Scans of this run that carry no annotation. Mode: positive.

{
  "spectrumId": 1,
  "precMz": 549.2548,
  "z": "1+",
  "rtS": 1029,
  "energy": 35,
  "productMz": [189.0848, 207.0483, 225.0995, 337.7958, 373.1467, 387.0726, 415.6671, 453.1602, 469.4685, 473.8571, 482.5632, 487.3553, 490.3837, 496.0059, 504.9976, 511.4072, 515.6571, 521.8901, 523.1166, 524.6374, 527.8726, 530.5453, 531.2733, 532.1209, 533.3320, 535.4994, 538.4381, 542.8012],
  "int": [35, 93, 60, 16, 17, 72, 20, 29, 20, 19, 45, 19, 15, 31, 15, 31, 16, 16, 21, 14, 19, 75, 100, 38, 20, 15, 21, 30]
}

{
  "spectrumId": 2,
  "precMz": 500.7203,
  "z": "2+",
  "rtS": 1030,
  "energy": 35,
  "productMz": [376.2178, 427.7369, 436.2833, 463.3154, 725.2936],
  "int": [5, 13, 100, 29, 6]
}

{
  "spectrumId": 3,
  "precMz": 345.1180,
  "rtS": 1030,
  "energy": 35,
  "productMz": [129.9648, 164.1505, 169.1030, 196.9422, 207.9286, 214.2251, 227.1504, 234.9184, 241.9238, 246.2636, 248.8233, 251.2253, 253.1417, 274.2601, 282.0018, 284.0920, 299.0462, 300.2524, 305.8829, 309.3067, 310.0390, 314.3034, 321.9510, 327.2100, 328.1528, 330.1049, 335.9491, 337.0089],
  "int": [6, 19, 7, 20, 14, 93, 13, 10, 10, 26, 9, 11, 21, 7, 36, 10, 20, 6, 5, 20, 9, 18, 19, 100, 73, 6, 43, 18]
}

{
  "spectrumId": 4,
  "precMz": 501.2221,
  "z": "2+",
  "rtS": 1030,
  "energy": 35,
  "productMz": [376.3568, 427.8223, 436.3833, 437.3470, 463.4279, 725.2541],
  "int": [5, 12, 100, 6, 27, 4]
}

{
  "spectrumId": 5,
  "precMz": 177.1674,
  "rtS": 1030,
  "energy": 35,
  "productMz": [133.1787, 145.0877, 151.1918],
  "int": [3, 7, 100]
}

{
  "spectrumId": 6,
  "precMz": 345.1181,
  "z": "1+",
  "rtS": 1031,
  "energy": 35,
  "productMz": [123.1562, 177.0915, 183.1130, 214.0369, 224.1140, 228.1698, 230.9561, 243.8913, 246.0799, 256.1939, 261.1035, 270.2420, 271.3152, 273.2456, 276.1313, 280.2169, 283.1111, 288.2481, 293.3191, 294.8995, 303.2077, 307.1411, 310.0980, 316.9904, 326.3898, 327.2521, 328.2153, 336.2906],
  "int": [4, 4, 8, 100, 9, 8, 6, 4, 19, 8, 4, 4, 5, 4, 4, 11, 5, 4, 5, 12, 5, 4, 8, 9, 15, 78, 39, 5]
}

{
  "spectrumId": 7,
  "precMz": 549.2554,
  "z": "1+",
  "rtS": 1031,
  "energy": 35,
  "productMz": [207.0670, 218.1366, 224.9639, 326.9629, 367.1991, 369.1667, 387.2338, 400.3019, 414.0983, 417.0756, 438.9753, 452.3094, 453.9078, 462.6734, 499.1183, 506.2200, 511.0319, 513.1689, 514.1783, 523.3586, 530.4733, 531.2526, 532.2953, 536.1912, 537.1868, 539.5399, 540.3981, 542.9642],
  "int": [29, 16, 49, 9, 12, 25, 32, 15, 11, 28, 20, 13, 14, 25, 10, 11, 20, 20, 31, 28, 33, 100, 15, 10, 23, 10, 33, 15]
}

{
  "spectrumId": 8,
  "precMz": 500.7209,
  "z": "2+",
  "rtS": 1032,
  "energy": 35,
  "productMz": [376.2318, 427.7683, 436.1480, 436.7678, 463.3228, 725.4207],
  "int": [6, 18, 100, 24, 37, 5]
}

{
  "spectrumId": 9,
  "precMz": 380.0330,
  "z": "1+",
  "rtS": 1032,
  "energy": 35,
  "productMz": [311.9606],
  "int": [100]
}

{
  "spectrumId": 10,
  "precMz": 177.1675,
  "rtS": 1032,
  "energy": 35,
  "productMz": [145.0443, 146.1708, 151.0912, 159.1917],
  "int": [11, 3, 100, 3]
}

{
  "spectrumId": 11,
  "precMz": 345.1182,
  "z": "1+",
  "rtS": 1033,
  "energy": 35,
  "productMz": [183.0894, 197.0604, 214.0928, 225.1913, 232.1897, 234.2671, 237.2999, 245.9612, 247.2802, 249.0679, 264.2758, 273.9831, 277.0811, 280.8837, 291.3194, 299.2058, 301.3347, 303.2311, 307.3116, 308.3567, 309.3652, 310.0723, 314.3486, 317.1458, 326.0332, 327.1949, 328.2673, 335.7078],
  "int": [17, 12, 55, 12, 14, 6, 7, 7, 6, 6, 10, 10, 13, 10, 7, 8, 14, 7, 13, 13, 9, 6, 15, 9, 13, 100, 76, 8]
}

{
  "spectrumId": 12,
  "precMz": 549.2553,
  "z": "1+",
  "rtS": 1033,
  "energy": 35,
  "productMz": [207.2478, 217.1559, 330.2062, 366.7334, 369.1920, 373.1221, 387.0740, 413.2890, 414.8536, 417.1914, 418.0308, 436.2968, 452.2149, 468.2524, 474.5037, 491.8771, 494.4537, 505.0627, 510.7265, 513.3859, 515.3831, 527.2970, 530.2894, 531.2221, 532.3967, 533.6642, 536.7855, 538.0403],
  "int": [38, 28, 23, 30, 19, 17, 55, 19, 14, 82, 26, 15, 18, 21, 16, 27, 17, 15, 16, 21, 15, 17, 74, 100, 34, 16, 18, 13]
}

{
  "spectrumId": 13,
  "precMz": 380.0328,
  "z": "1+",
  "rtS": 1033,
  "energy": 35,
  "productMz": [311.9037],
  "int": [100]
}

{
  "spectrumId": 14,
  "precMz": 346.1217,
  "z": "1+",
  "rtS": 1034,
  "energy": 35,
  "productMz": [193.2255, 207.2154, 215.1532, 225.1422, 238.2000, 255.1394, 282.1667, 290.1361, 300.1440, 302.1909, 310.2000, 317.1706, 322.3759, 328.1920, 329.0909, 336.7939],
  "int": [4, 3, 9, 3, 4, 6, 5, 3, 5, 4, 18, 7, 5, 100, 15, 17]
}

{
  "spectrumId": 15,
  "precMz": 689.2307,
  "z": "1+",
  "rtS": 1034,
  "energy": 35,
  "productMz": [222.0459, 234.0918, 261.0732, 262.9690, 404.4706, 414.2137, 497.1014, 505.5096, 559.6132, 563.2364, 574.2297, 579.4037, 588.3297, 600.4227, 614.5742, 618.1989, 624.4582, 634.3775, 643.2270, 645.3676, 653.3753, 654.3722, 659.2869, 661.4995, 666.3732, 670.8690, 672.2298, 673.5133],
  "int": [26, 12, 14, 11, 28, 14, 21, 14, 14, 65, 13, 17, 19, 22, 11, 100, 30, 64, 33, 28, 35, 17, 12, 20, 13, 99, 20, 20]
}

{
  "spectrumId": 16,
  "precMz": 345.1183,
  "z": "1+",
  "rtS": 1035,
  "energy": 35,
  "productMz": [169.0422, 183.2144, 211.2166, 214.1336, 223.2749, 237.2897, 243.1032, 249.2567, 268.1311, 274.1571, 276.8446, 281.2405, 283.1348, 299.2246, 301.3322, 303.2837, 308.9998, 315.2079, 315.9000, 317.1904, 318.8381, 327.1422, 328.2958, 335.9945, 336.7119, 339.1049],
  "int": [10, 14, 3, 9, 5, 4, 18, 3, 7, 7, 10, 5, 5, 6, 18, 5, 8, 4, 4, 7, 5, 48, 100, 22, 12, 23]
}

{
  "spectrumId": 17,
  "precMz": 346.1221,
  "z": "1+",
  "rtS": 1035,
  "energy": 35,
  "productMz": [168.9555, 225.2649, 229.1069, 240.2885, 255.2490, 265.7501, 278.2351, 280.1144, 283.2281, 300.2495, 302.2789, 310.2302, 315.7029, 328.2828, 329.1345, 332.0471, 336.6771],
  "int": [4, 6, 6, 3, 6, 5, 11, 10, 4, 13, 19, 11, 11, 100, 6, 12, 15]
}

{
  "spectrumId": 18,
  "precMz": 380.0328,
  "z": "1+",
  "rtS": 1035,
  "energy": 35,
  "productMz": [311.9328],
  "int": [100]
}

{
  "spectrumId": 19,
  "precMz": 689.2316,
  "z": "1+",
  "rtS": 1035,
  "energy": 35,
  "productMz": [229.0522, 413.3518, 453.1417, 455.4485, 459.1009, 490.1232, 509.3043, 547.3693, 552.5477, 559.7944, 567.9608, 583.4011, 599.2926, 600.4662, 607.6298, 608.3687, 615.2547, 618.1890, 619.3134, 624.0568, 625.1248, 630.0102, 632.4233, 633.3889, 645.7390, 671.0764, 672.2735, 676.8802],
  "int": [14, 27, 13, 11, 16, 16, 41, 15, 12, 22, 21, 35, 38, 18, 16, 44, 13, 49, 11, 100, 13, 59, 13, 28, 18, 83, 78, 51]
}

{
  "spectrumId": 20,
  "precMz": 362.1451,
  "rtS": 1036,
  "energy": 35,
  "productMz": [129.1379, 163.1583, 183.1303, 200.2112, 218.1490, 222.8384, 230.9752, 243.1877, 244.0529, 249.0610, 261.3126, 271.9844, 281.2286, 284.0209, 288.8885, 298.7600, 300.9143, 309.2357, 316.2576, 318.2383, 326.0533, 326.8984, 330.3209, 332.0067, 344.1266, 345.0643, 348.0341, 353.1237],
  "int": [9, 11, 13, 6, 9, 6, 13, 7, 9, 5, 10, 8, 7, 7, 14, 6, 5, 9, 17, 16, 24, 23, 5, 7, 100, 31, 6, 38]
}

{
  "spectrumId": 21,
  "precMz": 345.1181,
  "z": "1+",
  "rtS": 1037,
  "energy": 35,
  "productMz": [146.9632, 159.1998, 163.0838, 169.1317, 185.7964, 214.0184, 217.1491, 246.2729, 256.1778, 265.2635, 267.2853, 272.1216, 277.0858, 299.1915, 301.1734, 309.3026, 310.2037, 312.0899, 314.9726, 322.9327, 327.2395, 328.2496, 335.7770],
  "int": [4, 7, 3, 28, 3, 5, 7, 6, 4, 7, 6, 14, 5, 15, 19, 4, 4, 5, 6, 10, 42, 100, 10]
}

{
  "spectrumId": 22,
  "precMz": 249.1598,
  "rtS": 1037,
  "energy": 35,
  "productMz": [115.1062, 131.0964, 173.2212, 188.1905, 222.0902],
  "int": [12, 100, 22, 11, 23]
}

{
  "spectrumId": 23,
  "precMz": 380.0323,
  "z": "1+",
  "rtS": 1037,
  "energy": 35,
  "productMz": [311.9532],
  "int": [100]
}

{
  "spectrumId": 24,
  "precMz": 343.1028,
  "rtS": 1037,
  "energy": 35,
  "productMz": [163.1366, 180.9777, 203.1845, 205.7691, 223.2520, 229.2040, 244.2823, 245.0711, 275.0643, 279.9627, 282.1683, 283.2678, 285.3015, 297.1978, 298.2919, 299.3086, 306.9998, 311.2786, 315.6873, 321.1077, 325.0656, 326.2037, 328.0739, 333.9678, 335.9804],
  "int": [8, 17, 3, 11, 4, 7, 12, 7, 19, 5, 18, 10, 4, 32, 47, 8, 7, 9, 9, 4, 100, 5, 6, 72, 24]
}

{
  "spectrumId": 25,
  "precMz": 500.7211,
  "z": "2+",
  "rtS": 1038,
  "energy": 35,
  "productMz": [376.3279, 427.8132, 436.3119, 463.3952, 725.3151],
  "int": [4, 15, 100, 30, 3]
}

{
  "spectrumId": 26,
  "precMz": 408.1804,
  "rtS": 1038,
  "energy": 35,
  "productMz": [162.0137, 261.9641, 279.1337, 333.2108, 363.4179, 376.3833, 381.3912, 390.3458],
  "int": [13, 46, 100, 13, 7, 7, 3, 11]
}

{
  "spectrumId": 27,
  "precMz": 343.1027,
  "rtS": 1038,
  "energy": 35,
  "productMz": [132.1049, 163.1845, 181.1334, 235.8325, 243.2987, 269.7019, 271.9521, 273.0287, 275.0513, 282.2509, 283.1924, 284.3103, 286.9997, 289.0145, 290.0610, 297.2120, 298.1277, 299.0880, 300.1676, 310.0708, 311.2642, 312.3199, 315.6825, 320.8472, 325.3048, 326.2836, 333.7429, 334.8187],
  "int": [13, 11, 49, 28, 10, 14, 14, 19, 39, 58, 24, 19, 13, 18, 28, 100, 59, 52, 34, 23, 12, 18, 28, 11, 86, 23, 59, 18]
}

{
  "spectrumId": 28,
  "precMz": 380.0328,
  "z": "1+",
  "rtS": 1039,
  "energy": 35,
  "productMz": [311.9161],
  "int": [100]
}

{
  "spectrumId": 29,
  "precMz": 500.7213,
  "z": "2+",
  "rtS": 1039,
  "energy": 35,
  "productMz": [376.3158, 427.8011, 436.3400, 463.3812],
  "int": [6, 17, 100, 34]
}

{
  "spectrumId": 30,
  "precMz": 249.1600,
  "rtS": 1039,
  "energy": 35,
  "productMz": [101.0359, 115.0936, 131.0399, 173.0753, 175.1256, 222.1774, 231.0059, 241.2819],
  "int": [4, 19, 100, 49, 3, 26, 5, 20]
}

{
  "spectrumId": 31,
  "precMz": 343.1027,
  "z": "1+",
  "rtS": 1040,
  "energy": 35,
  "productMz": [155.1236, 157.0812, 166.1694, 181.1497, 185.1377, 223.8305, 238.8587, 253.2894, 272.2258, 275.0141, 278.1564, 278.9576, 280.2326, 283.1090, 284.1074, 289.3096, 296.7182, 298.2514, 300.2105, 301.1421, 307.1840, 312.9660, 314.0281, 315.8585, 324.1718, 325.1263, 328.2133, 334.0925],
  "int": [8, 8, 17, 69, 15, 8, 9, 8, 12, 71, 13, 21, 7, 6, 11, 15, 18, 31, 8, 9, 6, 6, 10, 16, 12, 100, 8, 17]
}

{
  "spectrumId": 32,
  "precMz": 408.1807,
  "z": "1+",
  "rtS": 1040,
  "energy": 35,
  "productMz": [162.0060, 261.2818, 262.1110, 279.1002, 333.2053, 376.3601, 390.3344],
  "int": [13, 9, 38, 100, 12, 4, 9]
}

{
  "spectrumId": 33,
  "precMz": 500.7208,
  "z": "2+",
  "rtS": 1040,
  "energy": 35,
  "productMz": [376.1657, 427.7684, 436.2832, 463.3391],
  "int": [3, 16, 100, 31]
}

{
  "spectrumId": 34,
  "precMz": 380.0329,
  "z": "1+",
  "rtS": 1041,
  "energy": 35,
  "productMz": [311.8991],
  "int": [100]
}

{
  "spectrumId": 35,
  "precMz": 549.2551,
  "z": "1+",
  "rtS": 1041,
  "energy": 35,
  "productMz": [207.2067, 325.2756, 368.9271, 369.9850, 373.1841, 386.8666, 389.4694, 426.4543, 455.4234, 462.5543, 474.0344, 481.5704, 484.7444, 489.2323, 491.7620, 500.2944, 505.1128, 511.5804, 514.1212, 522.7916, 527.3636, 528.2193, 531.0633, 532.0972, 535.4440, 537.1578, 538.0300, 540.4564],
  "int": [52, 22, 20, 11, 31, 28, 11, 11, 14, 32, 20, 12, 33, 13, 12, 12, 10, 18, 18, 12, 15, 15, 100, 13, 34, 89, 29, 30]
}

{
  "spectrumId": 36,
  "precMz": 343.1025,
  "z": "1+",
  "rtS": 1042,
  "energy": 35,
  "productMz": [101.0645, 163.0497, 169.0380, 181.0856, 203.1160, 235.8889, 237.9941, 243.0029, 251.1589, 256.9866, 274.3402, 275.1270, 278.1106, 279.0939, 282.8833, 297.1158, 298.7968, 305.3821, 307.1823, 310.9630, 315.1212, 321.1196, 324.7664, 325.3700, 332.0771, 332.8736, 333.8894, 335.7912],
  "int": [7, 11, 14, 100, 10, 10, 12, 9, 7, 9, 12, 20, 22, 15, 15, 27, 11, 16, 15, 15, 10, 10, 28, 71, 7, 7, 45, 8]
}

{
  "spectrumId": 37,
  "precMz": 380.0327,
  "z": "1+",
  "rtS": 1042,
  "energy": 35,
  "productMz": [311.9061],
  "int": [100]
}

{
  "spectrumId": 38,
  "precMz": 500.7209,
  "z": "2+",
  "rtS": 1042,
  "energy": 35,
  "productMz": [376.3042, 427.6637, 436.3103, 463.3333, 725.2719],
  "int": [4, 14, 100, 31, 3]
}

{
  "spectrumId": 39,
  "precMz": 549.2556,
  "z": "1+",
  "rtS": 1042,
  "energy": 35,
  "productMz": [207.0838, 267.0956, 287.2172, 331.0856, 368.9852, 373.1164, 387.1092, 393.7865, 419.8185, 428.0672, 446.5159, 452.2266, 453.0302, 461.2482, 467.9077, 469.4102, 484.7634, 490.7163, 499.4175, 501.8986, 505.3269, 513.5544, 518.3771, 522.5685, 527.0651, 531.2209, 537.1317, 542.8055],
  "int": [15, 10, 12, 10, 34, 88, 20, 11, 11, 10, 15, 18, 14, 13, 27, 16, 15, 19, 28, 14, 17, 10, 12, 23, 38, 100, 16, 26]
}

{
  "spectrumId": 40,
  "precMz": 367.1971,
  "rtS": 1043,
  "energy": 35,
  "productMz": [174.1363, 185.0672, 191.2462, 214.8621, 233.0007, 233.9187, 254.2022, 261.1693, 264.1562, 271.1187, 291.0429, 293.1320, 301.0568, 307.0532, 313.2067, 316.0826, 319.2670, 323.0672, 327.1883, 331.1525, 349.1644, 358.8096],
  "int": [4, 7, 4, 4, 17, 8, 3, 5, 3, 6, 7, 20, 9, 5, 7, 4, 7, 4, 4, 31, 100, 5]
}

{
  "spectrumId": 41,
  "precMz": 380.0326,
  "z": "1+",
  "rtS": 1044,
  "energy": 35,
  "productMz": [311.9176],
  "int": [100]
}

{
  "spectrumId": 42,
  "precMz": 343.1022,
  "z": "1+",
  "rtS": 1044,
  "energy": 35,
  "productMz": [130.1187, 147.9613, 163.0659, 181.1208, 185.0904, 212.1557, 229.2527, 232.9811, 238.0757, 246.2019, 267.2075, 269.1917, 273.8900, 275.0677, 275.7781, 279.7519, 282.2264, 297.0865, 298.2142, 300.2680, 307.1459, 315.0724, 316.0746, 320.3008, 325.0700, 326.1353, 334.2281, 334.8365],
  "int": [8, 7, 23, 82, 9, 18, 6, 14, 16, 8, 7, 6, 8, 23, 6, 21, 16, 43, 15, 10, 8, 10, 26, 6, 100, 12, 13, 24]
}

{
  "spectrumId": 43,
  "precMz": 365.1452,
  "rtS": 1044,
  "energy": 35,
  "productMz": [117.1209, 141.1008, 159.0615, 169.1957, 171.1923, 187.1360, 189.1949, 196.9382, 202.8897, 215.1724, 231.1487, 233.0246, 251.0545, 273.0035, 311.2292, 329.1549, 346.3614, 347.2525],
  "int": [14, 6, 7, 3, 15, 10, 71, 4, 8, 53, 26, 100, 21, 4, 10, 14, 4, 13]
}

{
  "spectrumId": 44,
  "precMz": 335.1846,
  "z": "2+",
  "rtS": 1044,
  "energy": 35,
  "productMz": [182.1702, 312.3903, 321.2292, 326.3349],
  "int": [4, 16, 100, 11]
}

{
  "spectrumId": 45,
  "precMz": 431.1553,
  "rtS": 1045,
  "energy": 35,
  "productMz": [148.1439, 163.0839, 189.1800, 215.1544, 219.2673, 238.9581, 243.2414, 247.2274, 253.2284, 255.0560, 261.2500, 269.0627, 284.2668, 297.1246, 300.0739, 316.3333, 333.1564, 338.0947, 342.2637, 346.2876, 355.0835, 356.2186, 391.2894, 392.1139, 401.8364, 404.4114, 413.1473, 421.6528],
  "int": [9, 20, 29, 15, 9, 9, 22, 37, 14, 18, 61, 14, 21, 8, 18, 8, 12, 10, 8, 9, 8, 18, 8, 13, 9, 9, 100, 8]
}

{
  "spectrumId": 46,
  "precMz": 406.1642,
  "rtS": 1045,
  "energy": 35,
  "productMz": [259.1472, 388.1393],
  "int": [100, 4]
}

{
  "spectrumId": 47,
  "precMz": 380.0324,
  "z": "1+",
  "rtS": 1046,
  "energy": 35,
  "productMz": [311.9392],
  "int": [100]
}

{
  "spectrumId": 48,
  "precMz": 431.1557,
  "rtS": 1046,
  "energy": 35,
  "productMz": [129.1356, 163.1958, 189.2173, 229.0291, 231.2281, 237.2027, 243.1303, 247.2347, 254.8357, 261.2389, 269.1210, 272.0831, 284.2772, 293.0341, 298.2592, 328.2770, 338.0456, 339.0066, 341.1292, 349.8590, 366.0621, 369.0976, 387.0932, 395.2593, 397.3704, 413.1698, 414.0659, 421.8357],
  "int": [7, 12, 18, 8, 9, 10, 20, 14, 19, 51, 8, 8, 20, 7, 9, 11, 11, 14, 14, 7, 14, 22, 13, 20, 9, 100, 17, 33]
}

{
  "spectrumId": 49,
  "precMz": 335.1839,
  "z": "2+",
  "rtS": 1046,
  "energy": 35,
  "productMz": [182.0852, 312.4148, 321.2154, 326.2786, 488.3043],
  "int": [4, 15, 100, 10, 4]
}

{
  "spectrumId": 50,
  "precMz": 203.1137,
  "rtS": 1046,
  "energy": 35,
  "productMz": [113.1134, 114.1518, 157.0943],
  "int": [28, 4, 100]
}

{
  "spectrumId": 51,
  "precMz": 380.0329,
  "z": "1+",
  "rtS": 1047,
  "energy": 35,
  "productMz": [311.9346],
  "int": [100]
}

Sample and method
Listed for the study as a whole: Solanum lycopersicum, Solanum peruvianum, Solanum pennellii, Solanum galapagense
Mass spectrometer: LTQ-FT (Thermo Fisher Scientific)
This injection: organism: Solanum peruvianum; cultivar: LA3858; tissue: fruit
Data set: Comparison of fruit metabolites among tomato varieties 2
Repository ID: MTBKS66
